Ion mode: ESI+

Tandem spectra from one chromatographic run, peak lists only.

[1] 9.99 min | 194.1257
m/z 192.1407 | 176; 180.0675 | 53; 178.0805 | 69; 176.0699 | 42; 175.0233 | 25; 173.0120 | 61; 171.0284 | 50; 165.0319 | 44; 149.9592 | 36; 149.1056 | 63; 149.0066 | 61; 147.9266 | 46; 146.9340 | 25; 145.8468 | 17; 136.0488 | 44; 135.0456 | 1000; 134.0670 | 36; 133.0727 | 61; 127.9402 | 40; 118.9361 | 55; 118.0929 | 42; 109.8863 | 25; 107.9595 | 52; 107.0548 | 151; 107.0477 | 193; 105.0825 | 59; 105.0704 | 382; 104.8990 | 21; 95.0584 | 61; 91.9631 | 23; 89.0361 | 52; 77.0377 | 29.

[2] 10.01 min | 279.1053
m/z 223.1104 | 75; 220.0592 | 82; 219.0562 | 368; 205.0120 | 144; 203.0047 | 91; 202.9928 | 96; 201.0476 | 79; 196.9812 | 75; 196.0006 | 79; 194.9975 | 272; 184.0892 | 77; 178.9996 | 262; 177.9896 | 142; 177.9783 | 94; 177.0124 | 151; 177.0011 | 262; 176.9862 | 699; 173.0282 | 84; 171.0368 | 120; 163.9762 | 159; 154.9633 | 89; 154.1345 | 101; 154.0832 | 82; 153.9533 | 149; 150.0226 | 118; 149.9948 | 118; 149.0367 | 137; 149.0238 | 1000; 136.9542 | 269; 131.9740 | 118; 120.9563 | 75; 119.0874 | 87; 118.9812 | 77; 111.9677 | 75; 108.9112 | 77; 90.9048 | 75.

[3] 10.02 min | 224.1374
m/z 222.1180 | 139; 214.9390 | 68; 206.0841 | 61; 187.9602 | 78; 186.9374 | 80; 178.1203 | 88; 171.9706 | 68; 167.0380 | 63; 165.0735 | 321; 165.0537 | 1000; 163.0498 | 66; 163.0400 | 78; 149.1355 | 61; 145.9892 | 80; 145.0788 | 73; 145.0142 | 63; 135.1148 | 58; 134.9530 | 61; 122.0701 | 124; 121.0637 | 676; 120.9648 | 61; 119.0492 | 368; 105.0355 | 63; 104.0432 | 75; 103.9854 | 90; 103.0509 | 129; 102.0433 | 95; 94.0744 | 134; 93.0852 | 97; 93.0695 | 679; 92.0601 | 195; 92.0524 | 102; 91.0786 | 58; 91.0649 | 109; 91.0538 | 533; 79.0554 | 71.

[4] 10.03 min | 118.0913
m/z 113.9657 | 523; 111.9839 | 568; 103.9495 | 432; 98.0138 | 1000; 97.0297 | 773; 86.0982 | 227.

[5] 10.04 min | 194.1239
m/z 178.1214 | 79; 178.0948 | 67; 177.1319 | 88; 177.1054 | 94; 176.0740 | 55; 168.9587 | 24; 168.9467 | 70; 163.9855 | 39; 144.9718 | 48; 139.9855 | 67; 137.8798 | 33; 136.8553 | 36; 136.0460 | 146; 135.0444 | 1000; 134.0174 | 73; 133.0657 | 239; 131.0760 | 91; 131.0549 | 91; 128.9239 | 67; 122.0396 | 79; 120.0858 | 109; 114.9484 | 91; 107.9134 | 24; 107.0643 | 94; 107.0469 | 479; 106.0770 | 170; 105.0702 | 527; 104.9900 | 36; 102.9468 | 88; 89.0628 | 124; 89.0368 | 161.

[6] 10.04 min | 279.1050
m/z 259.0570 | 107; 237.0247 | 83; 236.0236 | 94; 223.0276 | 74; 221.1493 | 92; 219.0598 | 674; 215.9052 | 76; 205.0131 | 121; 202.9976 | 168; 201.0433 | 136; 200.0050 | 74; 197.0119 | 87; 196.1400 | 76; 194.9929 | 280; 183.0409 | 165; 178.9948 | 76; 176.9834 | 1000; 173.0475 | 257; 171.0320 | 92; 167.0341 | 105; 163.9741 | 157; 159.9865 | 119; 154.9509 | 74; 154.1022 | 69; 154.0892 | 101; 153.9555 | 311; 149.9845 | 125; 149.0552 | 72; 149.0250 | 765; 148.9898 | 141; 136.9682 | 69; 135.9447 | 195; 132.9989 | 219; 132.9953 | 204; 129.9742 | 89; 120.9547 | 69.

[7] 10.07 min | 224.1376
m/z 222.1876 | 81; 222.1443 | 73; 219.0295 | 90; 206.0863 | 84; 204.1789 | 70; 184.9481 | 79; 181.0796 | 79; 181.0281 | 73; 178.9743 | 79; 177.0402 | 84; 166.9846 | 90; 166.0739 | 84; 166.0608 | 151; 165.0581 | 907; 163.0654 | 70; 155.0577 | 79; 149.0384 | 113; 136.0471 | 96; 133.9926 | 73; 127.0915 | 93; 122.0887 | 105; 122.0718 | 67; 121.0662 | 791; 120.0588 | 177; 119.0488 | 360; 118.0879 | 79; 108.9879 | 73; 107.0481 | 259; 106.8886 | 61; 105.0449 | 81; 96.0490 | 79; 95.0498 | 247; 93.0701 | 1000; 91.0575 | 555; 90.9457 | 76; 81.0303 | 99.

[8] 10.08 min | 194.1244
m/z 192.1535 | 38; 192.1377 | 70; 191.9307 | 30; 191.9180 | 20; 190.0120 | 40; 187.9623 | 41; 176.0740 | 34; 167.0776 | 30; 161.0834 | 18; 156.0620 | 70; 153.0172 | 40; 149.9349 | 23; 149.0234 | 18; 139.9456 | 34; 139.0182 | 13; 138.0626 | 82; 136.8428 | 18; 136.0721 | 40; 136.0471 | 48; 135.0452 | 1000; 135.0081 | 11; 134.9619 | 31; 133.0833 | 33; 133.0627 | 67; 123.9649 | 24; 121.8655 | 14; 120.0808 | 26; 108.8697 | 17; 108.0550 | 44; 107.0612 | 26; 107.0480 | 182; 106.0767 | 36; 105.0731 | 40; 103.0532 | 70; 102.9468 | 27; 89.0391 | 38.

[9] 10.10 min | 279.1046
m/z 254.9440 | 96; 239.8821 | 104; 238.0466 | 183; 221.0322 | 200; 219.0541 | 438; 219.0319 | 212; 208.9721 | 142; 205.0208 | 133; 203.0006 | 151; 202.9209 | 93; 201.0527 | 188; 201.0428 | 252; 197.0200 | 96; 196.0022 | 145; 195.9856 | 151; 195.0003 | 99; 191.0199 | 99; 190.0859 | 93; 178.9996 | 414; 177.9790 | 498; 176.9862 | 760; 173.0494 | 142; 171.0348 | 241; 167.9950 | 116; 163.9719 | 151; 160.9882 | 159; 154.9586 | 93; 153.9569 | 368; 149.0402 | 148; 149.0231 | 1000; 148.9888 | 142; 136.9538 | 90; 120.9555 | 177; 116.9528 | 90; 98.0608 | 90; 95.0041 | 168.

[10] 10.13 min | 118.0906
m/z 118.0872 | 1000; 114.0451 | 86; 108.0502 | 32; 108.0168 | 59; 107.0168 | 104; 105.0402 | 101; 103.0416 | 27.

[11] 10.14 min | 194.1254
m/z 194.1218 | 417; 188.9395 | 36; 179.0624 | 76; 164.9848 | 58; 158.9862 | 42; 155.0253 | 40; 153.0020 | 60; 151.9473 | 78; 151.0165 | 50; 150.0961 | 26; 150.0530 | 28; 149.9368 | 32; 149.0243 | 108; 143.9764 | 68; 143.0119 | 54; 136.0971 | 36; 136.0461 | 273; 135.9310 | 46; 135.1682 | 30; 135.1077 | 52; 135.0442 | 1000; 134.0777 | 46; 133.9767 | 24; 133.0780 | 72; 133.0652 | 144; 125.0034 | 56; 110.9109 | 40; 107.9309 | 28; 107.0514 | 489; 105.0694 | 222; 103.0509 | 44; 94.9032 | 34; 92.0762 | 32; 91.0626 | 60; 90.0450 | 120; 89.0368 | 132.

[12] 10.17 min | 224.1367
m/z 222.1420 | 67; 209.0195 | 56; 204.9540 | 75; 194.0147 | 54; 193.9934 | 69; 182.9487 | 48; 177.9539 | 56; 173.9820 | 52; 167.0578 | 131; 166.0779 | 56; 166.0621 | 219; 166.0483 | 44; 165.0975 | 106; 165.0549 | 1000; 163.0978 | 85; 163.0400 | 73; 160.9727 | 44; 155.9798 | 54; 136.0489 | 54; 135.9882 | 77; 132.9615 | 62; 123.0938 | 79; 122.0684 | 108; 121.0654 | 269; 119.0497 | 148; 103.0534 | 156; 102.0464 | 54; 95.0480 | 73; 94.0655 | 58; 93.0678 | 367; 92.0616 | 62; 92.0483 | 54; 91.0544 | 629; 90.9049 | 46; 79.0527 | 104; 77.0391 | 48.

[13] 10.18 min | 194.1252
m/z 192.1662 | 105; 192.1344 | 134; 177.0932 | 75; 171.9586 | 95; 170.9724 | 95; 168.0982 | 65; 164.9789 | 69; 153.9769 | 85; 150.0868 | 78; 149.9405 | 98; 138.0632 | 85; 136.0489 | 82; 135.0427 | 1000; 134.0617 | 75; 133.0816 | 91; 133.0652 | 396; 120.0942 | 65; 108.1171 | 26; 107.0498 | 791; 106.0746 | 118; 105.0735 | 190; 105.0667 | 173; 104.0557 | 108; 103.9542 | 98; 103.1348 | 29; 103.0569 | 271; 94.9003 | 49; 90.0472 | 108; 89.0593 | 46; 89.0376 | 98; 80.0193 | 23; 77.0377 | 95.

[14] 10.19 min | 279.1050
m/z 262.0320 | 80; 245.0067 | 82; 236.0346 | 123; 227.1414 | 138; 223.0327 | 75; 221.0459 | 87; 219.0584 | 691; 210.0081 | 138; 202.9711 | 77; 202.9449 | 82; 201.0410 | 191; 197.0089 | 82; 196.0041 | 237; 193.9614 | 77; 184.0934 | 82; 177.1882 | 87; 177.0189 | 143; 176.9984 | 152; 176.9846 | 679; 171.0341 | 167; 167.0340 | 188; 164.9691 | 75; 163.9757 | 77; 158.9767 | 191; 153.9568 | 280; 153.0727 | 111; 149.0228 | 1000; 148.9887 | 123; 143.0631 | 72; 136.9897 | 77; 136.9614 | 123; 136.9512 | 307; 132.9933 | 143; 131.9756 | 118; 128.0927 | 77; 97.0448 | 80.

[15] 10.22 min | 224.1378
m/z 221.0095 | 47; 205.1579 | 64; 205.0899 | 43; 184.9335 | 58; 166.0592 | 166; 165.0555 | 1000; 163.0752 | 102; 161.9706 | 41; 155.9767 | 98; 154.9624 | 47; 149.0253 | 64; 147.0788 | 49; 145.9208 | 53; 139.0344 | 43; 132.9584 | 85; 131.9942 | 49; 131.0147 | 32; 121.0648 | 637; 120.0607 | 56; 119.0471 | 119; 117.9798 | 49; 109.1142 | 49; 107.0485 | 55; 103.0532 | 115; 97.0779 | 60; 95.0539 | 28; 94.0729 | 47; 93.0694 | 580; 92.0586 | 53; 91.0547 | 535; 91.0173 | 28; 86.9441 | 56; 84.9276 | 51; 80.0549 | 56; 79.0539 | 158; 77.0404 | 51.

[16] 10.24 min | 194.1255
m/z 192.1302 | 49; 175.0173 | 54; 165.9832 | 68; 165.0320 | 68; 153.0532 | 63; 148.9898 | 63; 139.9475 | 22; 138.0658 | 114; 136.8607 | 17; 136.0514 | 219; 135.1629 | 19; 135.0935 | 27; 135.0435 | 1000; 133.0629 | 182; 129.0648 | 58; 125.0051 | 124; 123.9632 | 66; 122.9597 | 29; 122.9189 | 66; 118.0430 | 49; 108.0527 | 112; 107.0518 | 584; 106.0727 | 178; 105.9033 | 27; 105.0707 | 282; 105.0418 | 58; 103.0556 | 58; 91.0494 | 80; 90.9457 | 34; 79.0541 | 51.

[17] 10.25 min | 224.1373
m/z 222.1534 | 54; 222.1101 | 52; 206.9796 | 65; 201.9996 | 45; 188.9837 | 59; 181.0323 | 65; 176.9649 | 50; 166.0685 | 126; 165.0550 | 998; 163.9639 | 47; 161.9687 | 61; 156.0333 | 52; 148.9898 | 56; 141.9612 | 68; 134.8712 | 79; 133.0675 | 65; 122.0837 | 70; 122.0645 | 108; 121.0776 | 61; 121.0641 | 428; 120.0540 | 77; 120.0221 | 65; 119.0622 | 126; 119.0467 | 254; 118.0863 | 50; 110.0694 | 59; 107.0517 | 59; 104.0573 | 65; 103.0533 | 97; 97.9396 | 68; 97.0116 | 83; 96.0550 | 45; 93.0703 | 1000; 91.0544 | 579; 80.0590 | 47; 77.0378 | 77.

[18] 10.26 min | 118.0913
m/z 114.0442 | 1000; 112.8735 | 387; 106.1082 | 516; 91.0509 | 968.

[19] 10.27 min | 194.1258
m/z 187.1133 | 67; 168.9468 | 55; 167.0935 | 32; 165.0379 | 60; 165.0222 | 57; 157.1002 | 67; 154.9376 | 47; 154.0985 | 25; 150.9526 | 62; 139.0850 | 87; 136.0382 | 57; 135.0444 | 950; 133.0647 | 187; 132.9615 | 55; 126.8621 | 20; 121.8672 | 25; 119.0865 | 55; 110.9416 | 25; 109.9570 | 52; 109.0759 | 77; 108.0537 | 202; 107.0506 | 1000; 105.0710 | 206; 105.0496 | 52; 103.9589 | 32; 103.0547 | 107; 96.0505 | 82; 95.0510 | 75; 89.0449 | 60; 89.0376 | 65; 81.0400 | 75; 79.0527 | 80; 74.9295 | 85.

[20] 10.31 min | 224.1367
m/z 215.9862 | 69; 209.7572 | 47; 196.9277 | 49; 187.9749 | 36; 178.1224 | 83; 171.0185 | 57; 168.9886 | 47; 165.9892 | 31; 165.0552 | 1000; 163.0381 | 155; 158.9785 | 45; 150.8981 | 38; 148.9599 | 30; 140.0163 | 50; 134.9334 | 42; 133.9572 | 40; 132.9677 | 109; 129.9917 | 50; 121.0878 | 57; 121.0642 | 272; 120.0557 | 111; 116.9760 | 47; 110.9851 | 45; 105.0434 | 57; 95.0584 | 62; 94.0738 | 97; 93.1299 | 59; 93.0926 | 54; 93.0699 | 453; 92.0624 | 89; 91.0547 | 408; 89.0376 | 61; 82.9389 | 40; 79.0568 | 47; 77.0400 | 139; 75.0209 | 50.

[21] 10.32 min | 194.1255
m/z 192.0538 | 35; 191.0094 | 116; 184.9544 | 161; 167.9732 | 116; 152.9718 | 126; 147.0659 | 85; 142.0762 | 50; 136.0489 | 402; 135.0740 | 80; 135.0446 | 1000; 134.0671 | 121; 133.0710 | 116; 133.0614 | 296; 123.0344 | 141; 119.0481 | 80; 117.9333 | 146; 110.9113 | 271; 109.0551 | 126; 107.0488 | 899; 107.0042 | 35; 106.9535 | 50; 105.9175 | 65; 105.1265 | 50; 105.0952 | 101; 105.0696 | 588; 92.9022 | 136; 89.0579 | 176; 89.0376 | 136; 79.0555 | 161; 79.0487 | 75.

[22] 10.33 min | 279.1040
m/z 259.0497 | 160; 236.0331 | 255; 219.0573 | 1000; 203.0010 | 255; 202.9907 | 184; 196.0093 | 175; 194.9922 | 311; 183.1227 | 156; 179.0142 | 302; 178.9972 | 571; 177.9858 | 330; 177.0321 | 165; 176.9860 | 675; 175.0750 | 325; 173.0517 | 500; 171.0334 | 325; 163.9816 | 160; 162.9675 | 321; 159.9741 | 146; 154.9668 | 269; 153.9712 | 142; 153.9558 | 538; 149.0432 | 170; 149.0236 | 533; 143.0522 | 146; 136.9566 | 505; 135.9471 | 231; 128.0598 | 165; 118.9412 | 142; 116.9628 | 165; 115.0555 | 142; 98.9770 | 160; 95.0077 | 151; 94.0433 | 175; 91.0524 | 189; 84.9633 | 311.

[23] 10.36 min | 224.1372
m/z 222.1135 | 128; 206.0842 | 86; 200.9675 | 64; 197.0320 | 148; 186.9396 | 59; 184.9565 | 64; 178.9580 | 67; 178.1296 | 77; 178.1153 | 69; 177.1014 | 86; 166.0548 | 109; 165.0930 | 62; 165.0755 | 151; 165.0551 | 1000; 164.0483 | 64; 163.0390 | 131; 162.9775 | 62; 153.9617 | 69; 152.0209 | 72; 149.0179 | 64; 135.0437 | 161; 124.9983 | 86; 121.0655 | 694; 119.0330 | 94; 116.9843 | 62; 107.0454 | 77; 103.0516 | 101; 94.0740 | 109; 93.0692 | 721; 91.0714 | 67; 91.0529 | 457; 90.9137 | 57; 90.0473 | 81; 85.9407 | 67; 78.0596 | 79; 77.0405 | 69.

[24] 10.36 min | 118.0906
m/z 113.9625 | 675; 111.9872 | 725; 108.9544 | 750; 105.0434 | 1000; 72.0088 | 150.

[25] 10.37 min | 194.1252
m/z 192.1408 | 67; 190.9269 | 87; 186.9542 | 52; 186.9291 | 33; 177.0647 | 78; 174.8271 | 61; 168.8613 | 20; 143.0138 | 74; 141.1162 | 22; 138.0695 | 87; 136.0489 | 63; 135.0882 | 65; 135.0441 | 1000; 134.9761 | 67; 134.9032 | 28; 134.1681 | 22; 134.0972 | 69; 134.0653 | 37; 133.1028 | 65; 133.0634 | 187; 133.0375 | 72; 132.8716 | 39; 131.9749 | 69; 126.0049 | 52; 109.9570 | 52; 108.0503 | 67; 107.0612 | 80; 107.0487 | 466; 106.0752 | 184; 105.0707 | 132; 105.0293 | 33; 103.0541 | 65; 90.9545 | 43; 89.0507 | 69; 89.0395 | 108; 81.0372 | 61.

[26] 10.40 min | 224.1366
m/z 222.1535 | 75; 219.8732 | 86; 181.0488 | 70; 177.9764 | 73; 172.0510 | 81; 169.0424 | 102; 169.0304 | 73; 166.0590 | 242; 165.0568 | 1000; 164.0718 | 70; 163.0401 | 59; 152.9926 | 59; 147.0418 | 73; 135.0811 | 89; 135.0437 | 86; 122.0651 | 86; 121.0811 | 65; 121.0637 | 497; 120.0574 | 78; 119.0531 | 75; 118.0663 | 75; 118.0580 | 75; 117.0671 | 91; 115.9633 | 48; 114.9616 | 73; 104.0604 | 62; 103.0634 | 70; 103.0463 | 56; 102.0603 | 73; 94.0745 | 73; 93.0737 | 530; 93.0717 | 554; 91.0546 | 860; 89.9442 | 78; 81.0662 | 62; 79.0541 | 73.

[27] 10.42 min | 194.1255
m/z 192.1536 | 26; 192.1409 | 36; 190.9692 | 33; 153.0627 | 55; 152.8374 | 22; 150.9940 | 39; 149.9612 | 39; 146.0818 | 51; 137.0471 | 41; 136.0504 | 137; 135.8347 | 26; 135.1808 | 24; 135.1327 | 24; 135.0444 | 1000; 133.0652 | 457; 132.9475 | 21; 125.0103 | 45; 124.8905 | 31; 123.9667 | 38; 119.9467 | 48; 117.0688 | 43; 110.0790 | 41; 109.9088 | 19; 108.0280 | 26; 107.0491 | 260; 106.0771 | 94; 106.0673 | 41; 106.0389 | 22; 105.0732 | 38; 105.0450 | 41; 91.0670 | 60; 84.9714 | 58; 83.0366 | 53; 78.9970 | 50; 77.0472 | 48; 77.0378 | 39.

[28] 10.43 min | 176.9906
m/z 153.9389 | 438; 151.0580 | 223; 148.9899 | 177; 137.0409 | 1000; 118.8344 | 154; 117.0489 | 200; 116.9628 | 231; 114.9829 | 254; 110.0357 | 254; 105.9743 | 246; 102.0557 | 223; 94.0626 | 146; 91.0538 | 115.

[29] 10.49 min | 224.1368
m/z 220.9573 | 52; 218.9821 | 49; 202.9603 | 57; 201.9583 | 63; 195.1039 | 54; 183.0006 | 47; 181.1333 | 47; 177.9561 | 54; 166.0622 | 61; 165.1049 | 56; 165.0566 | 1000; 162.9698 | 47; 161.0156 | 52; 151.0053 | 61; 148.9581 | 52; 135.0482 | 75; 121.0647 | 256; 120.0541 | 51; 119.0598 | 47; 119.0507 | 91; 119.0398 | 45; 117.9782 | 51; 114.9583 | 59; 114.9485 | 47; 107.0993 | 45; 107.0502 | 63; 103.0549 | 117; 95.0503 | 96; 94.0715 | 45; 93.0838 | 52; 93.0715 | 376; 92.9701 | 52; 92.1160 | 45; 92.0600 | 186; 91.0542 | 392; 81.0497 | 56.

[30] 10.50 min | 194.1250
m/z 192.1579 | 113; 192.1346 | 146; 190.9693 | 100; 178.0255 | 61; 176.0721 | 74; 167.9773 | 74; 167.0896 | 94; 165.1049 | 58; 165.0046 | 78; 164.9869 | 45; 150.9339 | 100; 140.1305 | 32; 139.0851 | 91; 138.0656 | 162; 136.0533 | 184; 136.0436 | 87; 135.9258 | 94; 135.0687 | 94; 135.0544 | 485; 135.0422 | 1000; 134.0681 | 343; 133.1011 | 94; 133.0799 | 120; 124.9966 | 113; 123.0395 | 217; 118.9446 | 65; 118.8611 | 61; 110.9255 | 26; 107.0460 | 430; 106.9731 | 107; 106.0736 | 91; 105.0450 | 78; 104.0620 | 49; 90.0458 | 49; 86.9527 | 91; 79.0536 | 194.

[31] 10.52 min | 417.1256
m/z 407.7052 | 216; 385.1348 | 245; 385.0909 | 525; 383.8321 | 216; 375.1335 | 324; 368.0807 | 259; 360.0659 | 237; 359.0355 | 281; 348.1434 | 223; 345.0931 | 475; 334.9912 | 223; 332.9071 | 237; 313.1164 | 317; 313.0941 | 381; 313.0816 | 367; 308.0665 | 309; 301.0911 | 245; 300.1833 | 209; 295.0846 | 1000; 286.0811 | 245; 276.0240 | 245; 250.1348 | 245; 246.2857 | 237; 238.9159 | 209; 217.9390 | 216; 207.0436 | 209; 204.0478 | 209; 202.1607 | 209; 195.0628 | 403; 193.1097 | 259; 184.0750 | 381; 177.0485 | 209; 127.0606 | 237; 112.0877 | 237; 106.0342 | 245; 92.0484 | 259.

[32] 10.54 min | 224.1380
m/z 222.1194 | 75; 207.1604 | 67; 204.0653 | 75; 203.9407 | 89; 196.9772 | 109; 196.9320 | 89; 188.0632 | 97; 184.9920 | 75; 182.9965 | 67; 177.0179 | 67; 167.0500 | 75; 166.0484 | 67; 165.0564 | 866; 163.0441 | 72; 155.9760 | 75; 153.0684 | 67; 153.0268 | 106; 149.9856 | 70; 141.0781 | 72; 125.0617 | 67; 122.0685 | 86; 121.0649 | 318; 120.0876 | 75; 120.0574 | 70; 119.0682 | 75; 119.0498 | 75; 112.9695 | 78; 103.0790 | 78; 103.0541 | 159; 100.0813 | 64; 94.0760 | 125; 93.0690 | 897; 91.0658 | 150; 91.0544 | 1000; 77.0384 | 128; 75.0250 | 70.

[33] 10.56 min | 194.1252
m/z 194.1220 | 523; 192.1346 | 93; 189.0259 | 56; 187.9939 | 70; 176.0681 | 73; 169.9452 | 116; 148.9993 | 89; 142.9498 | 56; 138.0705 | 89; 136.0659 | 156; 135.9472 | 93; 135.0865 | 60; 135.0450 | 1000; 134.9673 | 56; 134.0671 | 106; 133.9750 | 66; 133.0658 | 460; 132.9669 | 122; 132.9581 | 96; 126.0565 | 103; 124.9641 | 99; 116.9926 | 60; 110.9142 | 83; 108.0519 | 166; 107.0470 | 526; 106.9948 | 99; 106.9663 | 53; 106.0720 | 295; 105.0710 | 185; 105.0575 | 73; 104.0573 | 79; 103.0541 | 99; 92.9052 | 63; 84.0426 | 70; 78.9453 | 103; 77.0378 | 76.

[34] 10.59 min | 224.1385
m/z 207.0877 | 57; 178.1195 | 57; 175.9706 | 41; 172.9921 | 44; 168.0408 | 42; 167.0600 | 37; 166.0659 | 91; 165.0759 | 55; 165.0549 | 1000; 163.0421 | 34; 152.9397 | 58; 149.9669 | 29; 145.0015 | 41; 143.9674 | 55; 135.0420 | 50; 133.9750 | 34; 133.9537 | 34; 132.9581 | 32; 121.0668 | 193; 121.0542 | 58; 119.0448 | 49; 118.0880 | 31; 114.9600 | 47; 103.0536 | 135; 95.0510 | 37; 95.0107 | 32; 93.0779 | 36; 93.0678 | 224; 92.0719 | 29; 91.0562 | 357; 90.0357 | 32; 81.0359 | 47; 79.0664 | 47; 79.0568 | 166; 77.0391 | 39; 72.9368 | 44.

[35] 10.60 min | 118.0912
m/z 118.0876 | 1000; 111.9873 | 50; 111.1013 | 28; 110.9594 | 65; 105.0394 | 166; 103.0541 | 82; 88.0424 | 50; 76.9312 | 119; 70.0184 | 13.

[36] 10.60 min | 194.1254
m/z 192.1600 | 49; 192.1367 | 45; 177.0933 | 59; 172.9760 | 69; 170.9485 | 45; 166.9452 | 55; 160.0516 | 47; 153.9466 | 59; 148.9638 | 32; 148.0217 | 43; 138.0615 | 55; 137.9087 | 22; 136.0579 | 51; 136.0451 | 97; 135.0901 | 20; 135.0447 | 1000; 134.9975 | 37; 133.0905 | 69; 133.0658 | 49; 128.9536 | 45; 125.9621 | 49; 123.9633 | 57; 118.0464 | 69; 117.9367 | 51; 108.0551 | 164; 107.0505 | 195; 105.0842 | 65; 105.0701 | 193; 97.0071 | 41; 92.0572 | 39; 90.9020 | 53; 79.0542 | 59.

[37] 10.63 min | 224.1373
m/z 214.8338 | 45; 207.1163 | 59; 207.1031 | 48; 182.0328 | 78; 181.9708 | 55; 181.0757 | 67; 169.9632 | 78; 166.0702 | 74; 166.0589 | 190; 165.0754 | 76; 165.0535 | 1000; 164.1052 | 59; 163.0780 | 114; 163.0382 | 71; 160.9884 | 45; 155.9723 | 57; 153.9751 | 40; 153.0552 | 71; 149.0217 | 76; 145.0992 | 43; 133.1011 | 57; 122.0854 | 76; 122.0685 | 138; 121.0980 | 45; 121.0666 | 463; 120.9615 | 55; 120.0591 | 78; 120.0440 | 57; 119.0499 | 233; 118.0431 | 67; 103.0510 | 64; 94.0760 | 64; 93.0703 | 325; 92.9583 | 52; 91.0550 | 924; 79.0542 | 43.

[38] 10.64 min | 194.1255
m/z 192.1728 | 54; 192.1367 | 56; 188.9249 | 49; 182.8123 | 26; 177.1117 | 56; 176.9793 | 51; 171.9528 | 63; 168.1162 | 21; 167.9714 | 47; 163.9817 | 65; 159.1137 | 61; 155.9703 | 63; 152.9984 | 77; 151.9380 | 30; 136.1490 | 42; 136.1061 | 28; 136.0502 | 112; 135.0445 | 1000; 135.0065 | 19; 134.0743 | 61; 134.0636 | 63; 133.1029 | 44; 133.0682 | 161; 125.0206 | 44; 124.9658 | 54; 124.0605 | 72; 122.0364 | 56; 111.0449 | 72; 108.0535 | 70; 107.0527 | 228; 106.0468 | 68; 105.0717 | 68; 104.9885 | 33; 78.9984 | 40.

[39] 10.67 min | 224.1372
m/z 219.9823 | 64; 196.9342 | 45; 189.9869 | 58; 188.9207 | 56; 166.0585 | 147; 165.0573 | 1000; 163.0519 | 64; 163.0402 | 60; 155.9780 | 56; 154.0967 | 64; 153.9770 | 47; 149.0572 | 56; 149.0255 | 58; 132.9581 | 45; 129.0023 | 56; 122.0685 | 48; 121.0653 | 481; 119.0497 | 161; 115.0585 | 52; 107.0708 | 47; 107.0502 | 45; 103.9496 | 45; 103.0579 | 97; 103.0510 | 107; 102.9687 | 58; 102.0434 | 62; 100.0752 | 52; 94.0760 | 47; 93.0846 | 140; 93.0693 | 328; 92.0578 | 103; 91.0619 | 74; 91.0542 | 314; 81.0332 | 48; 79.0564 | 109; 77.0378 | 48.

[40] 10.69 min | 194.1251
m/z 194.1216 | 248; 192.1410 | 21; 190.9989 | 52; 171.0226 | 71; 166.9907 | 80; 161.9805 | 52; 153.9599 | 59; 152.0022 | 21; 148.9358 | 45; 138.0993 | 45; 136.0526 | 78; 135.0990 | 28; 135.0700 | 118; 135.0430 | 1000; 134.8944 | 28; 133.0976 | 33; 133.0650 | 293; 130.9657 | 64; 125.0035 | 66; 119.0014 | 59; 110.0678 | 92; 108.0520 | 85; 107.0597 | 118; 107.0489 | 392; 107.0122 | 28; 106.9932 | 59; 106.0720 | 61; 105.0680 | 192; 103.0529 | 182; 88.9554 | 61; 80.0577 | 71.
